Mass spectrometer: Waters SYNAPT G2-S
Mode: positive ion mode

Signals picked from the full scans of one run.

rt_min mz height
9.41 904.695 9.9e2
9.41 776.620 9.7e2
9.41 727.532 6.7e2
9.41 577.436 5.9e2
9.41 550.409 5.2e2
9.41 689.527 5.0e2
9.41 688.520 4.8e2
9.41 462.290 4.4e2
9.41 733.547 4.0e2
9.41 781.574 3.3e2
9.41 841.725 2.8e2
9.44 363.310 5.9e3
9.44 355.284 2.4e3
9.44 443.205 1.9e3
9.44 385.292 1.8e3
9.44 319.285 1.6e3
9.44 792.591 1.6e3
9.44 516.426 1.5e3
9.44 327.253 1.3e3
9.44 459.179 1.3e3
9.44 341.266 1.1e3
9.44 357.239 9.4e2
9.44 822.752 9.2e2
9.44 373.119 9.0e2
9.44 644.493 8.5e2
9.44 357.147 7.5e2
9.44 824.766 6.8e2
9.44 579.292 6.2e2
9.44 794.720 5.8e2
9.44 836.772 5.5e2
9.44 818.357 5.4e2
9.44 395.208 5.2e2
9.44 421.222 5.0e2
9.44 551.501 4.8e2
9.44 848.772 4.6e2
9.44 733.511 3.9e2
9.44 451.324 3.6e2
9.44 538.361 3.6e2
9.44 829.721 3.5e2
9.44 702.533 3.3e2
9.44 621.396 3.3e2
9.44 555.388 3.2e2
9.44 549.488 3.0e2
9.44 902.819 3.0e2
9.44 819.604 2.9e2
9.44 389.094 2.9e2
9.44 881.758 2.9e2
9.44 818.669 2.7e2
9.46 556.441 2.6e3
9.46 401.266 2.1e3
9.46 429.319 1.9e3
9.46 600.467 1.4e3
9.46 380.337 1.3e3
9.46 864.676 1.0e3
9.46 313.274 7.1e2
9.46 481.293 5.7e2
9.46 823.312 4.5e2
9.46 622.468 3.7e2
9.46 813.586 3.7e2
9.46 583.406 3.7e2
9.46 557.408 3.7e2
9.46 812.571 3.5e2
9.46 869.693 3.1e2
9.46 853.720 3.0e2
9.46 484.253 2.9e2
9.46 799.679 2.7e2
9.46 479.333 2.5e2
9.47 468.390 4.5e3
9.47 503.205 3.8e3
9.47 512.415 3.8e3
9.47 407.336 3.8e3
9.47 547.231 3.7e3
9.47 424.363 3.6e3
9.47 531.258 2.9e3
9.47 487.231 2.8e3
9.47 445.292 2.3e3
9.47 591.258 1.9e3
9.47 451.363 1.9e3
9.47 483.178 1.7e3
9.47 489.318 1.7e3
9.47 467.204 1.3e3
9.47 544.456 1.2e3
9.47 563.204 1.2e3
9.47 575.283 1.2e3
9.47 473.344 1.1e3
9.47 445.222 1.0e3
9.47 607.231 9.5e2
9.47 705.504 6.4e2
9.47 808.739 6.1e2
9.47 665.492 5.8e2
9.47 782.719 5.6e2
9.47 198.991 5.6e2
9.47 236.168 5.6e2
9.47 719.543 5.1e2
9.47 594.367 4.5e2
9.47 790.643 4.5e2
9.47 517.370 4.0e2
9.47 850.783 3.5e2
9.47 690.534 3.3e2
9.47 810.741 3.2e2
